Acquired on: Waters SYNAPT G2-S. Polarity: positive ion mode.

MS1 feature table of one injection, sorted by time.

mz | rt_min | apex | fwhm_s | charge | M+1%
186.892 | 0.56 | 1.3e2 | 13 | - | -
194.944 | 0.56 | 1.0e2 | 6 | - | -
114.978 | 0.56 | 9.4e1 | 8 | - | -
158.966 | 0.58 | 2.3e2 | 8 | - | -
116.970 | 0.58 | 1.9e2 | 10 | - | -
191.907 | 0.58 | 1.6e2 | 9 | - | -
173.861 | 0.58 | 1.6e2 | 26 | - | -
185.884 | 0.58 | 1.5e2 | 17 | - | -
256.841 | 0.58 | 1.3e2 | 14 | - | -
125.981 | 0.58 | 1.3e2 | 6 | - | -
177.942 | 0.58 | 1.0e2 | 6 | - | -
154.982 | 0.59 | 1.6e2 | 6 | - | -
202.883 | 0.59 | 1.5e2 | 13 | - | -
194.106 | 0.59 | 1.4e2 | 8 | - | -
168.949 | 0.59 | 1.1e2 | 9 | - | -
80.941 | 0.59 | 9.7e1 | 18 | - | -
304.874 | 0.59 | 7.6e1 | 9 | - | -
104.003 | 0.61 | 3.5e2 | 13 | - | -
161.003 | 0.61 | 2.4e2 | 6 | - | -
149.016 | 0.61 | 2.0e2 | 6 | - | -
193.895 | 0.61 | 1.4e2 | 8 | - | -
114.965 | 0.62 | 2.3e2 | 14 | - | -
161.006 | 0.62 | 1.3e2 | 11 | - | -
179.983 | 0.62 | 1.2e2 | 10 | - | -
291.851 | 0.62 | 1.0e2 | 13 | - | -
78.981 | 0.62 | 8.6e1 | 21 | - | -
176.976 | 0.64 | 1.6e2 | 24 | - | -
128.965 | 0.64 | 1.5e2 | 11 | - | -
245.884 | 0.64 | 1.4e2 | 10 | - | -
155.967 | 0.64 | 1.0e2 | 12 | - | -
115.961 | 0.68 | 1.6e2 | 8 | - | -
234.850 | 0.68 | 1.5e2 | 9 | - | -
165.904 | 0.68 | 1.3e2 | 26 | - | -
189.926 | 0.68 | 1.3e2 | 8 | - | -
188.926 | 0.68 | 1.1e2 | 19 | - | -
117.954 | 0.68 | 1.0e2 | 15 | - | -
236.928 | 0.69 | 2.8e2 | 10 | - | -
139.958 | 0.69 | 2.3e2 | 8 | - | -
152.049 | 0.69 | 1.8e2 | 24 | - | -
173.070 | 0.69 | 1.6e2 | 10 | - | -
152.896 | 0.69 | 1.5e2 | 18 | - | -
157.995 | 0.69 | 1.1e2 | 12 | - | -
197.909 | 0.69 | 1.1e2 | 11 | - | -
302.810 | 0.69 | 7.7e1 | 10 | - | -
156.954 | 0.71 | 4.4e2 | 21 | - | -
108.956 | 0.71 | 2.5e2 | 11 | - | -
185.881 | 0.71 | 1.9e2 | 8 | - | -
219.045 | 0.71 | 1.9e2 | 14 | - | -
347.801 | 0.71 | 1.3e2 | 10 | - | -
125.957 | 0.71 | 1.1e2 | 10 | - | -
187.916 | 0.71 | 1.0e2 | 14 | - | -
214.876 | 0.71 | 8.9e1 | 9 | - | -
279.853 | 0.72 | 1.9e2 | 8 | - | -
263.852 | 0.72 | 1.7e2 | 10 | - | -
131.074 | 0.72 | 1.4e2 | 5 | - | -
268.900 | 0.74 | 3.2e2 | 7 | - | -
93.970 | 0.74 | 1.4e2 | 8 | - | -
197.886 | 0.74 | 7.1e1 | 7 | - | -
185.915 | 0.75 | 1.5e2 | 6 | - | -
247.882 | 0.75 | 1.4e2 | 5 | - | -
209.971 | 0.75 | 1.4e2 | 21 | - | -
278.820 | 0.75 | 1.1e2 | 5 | - | -
428.012 | 0.76 | 1.6e2 | 7 | - | -
259.877 | 0.76 | 1.2e2 | 4 | - | -
197.119 | 0.76 | 1.0e2 | 4 | - | -
210.924 | 0.78 | 1.6e2 | 5 | - | -
196.900 | 0.78 | 1.1e2 | 11 | - | -
100.928 | 0.79 | 2.2e2 | 15 | - | -
140.952 | 0.79 | 1.6e2 | 8 | - | -
138.944 | 0.79 | 1.2e2 | 9 | - | -
236.926 | 0.81 | 3.8e2 | 7 | - | -
137.960 | 0.81 | 2.7e2 | 12 | - | -
138.966 | 0.81 | 2.3e2 | 14 | - | -
182.957 | 0.81 | 1.7e2 | 9 | - | -
149.016 | 0.81 | 1.6e2 | 15 | - | -
219.927 | 0.81 | 1.6e2 | 10 | - | -
145.947 | 0.81 | 1.5e2 | 11 | - | -
275.878 | 0.81 | 1.5e2 | 19 | - | -
413.245 | 0.81 | 1.5e2 | 4 | - | -
172.853 | 0.81 | 1.2e2 | 7 | - | -
120.005 | 0.82 | 1.6e2 | 26 | - | -
181.916 | 0.82 | 1.4e2 | 11 | - | -
121.965 | 0.82 | 1.3e2 | 14 | - | -
318.776 | 0.82 | 8.2e1 | 7 | - | -
181.976 | 0.84 | 1.7e2 | 28 | - | -
114.978 | 0.84 | 1.4e2 | 13 | - | -
258.868 | 0.84 | 1.2e2 | 9 | - | -
201.854 | 0.84 | 1.2e2 | 10 | - | -
101.946 | 0.84 | 6.0e1 | 9 | - | -
98.968 | 0.87 | 1.6e2 | 8 | - | -
225.902 | 0.87 | 1.6e2 | 4 | - | -
244.855 | 0.87 | 1.4e2 | 10 | - | -
159.962 | 0.87 | 1.2e2 | 23 | - | -
246.852 | 0.89 | 3.6e2 | 8 | - | -
173.070 | 0.90 | 2.2e2 | 8 | - | -
177.120 | 0.90 | 1.8e2 | 12 | - | -
282.843 | 0.90 | 8.0e1 | 10 | - | -
139.957 | 0.92 | 2.5e2 | 16 | - | -
218.921 | 0.92 | 2.3e2 | 11 | - | -
218.856 | 0.92 | 1.9e2 | 14 | - | -
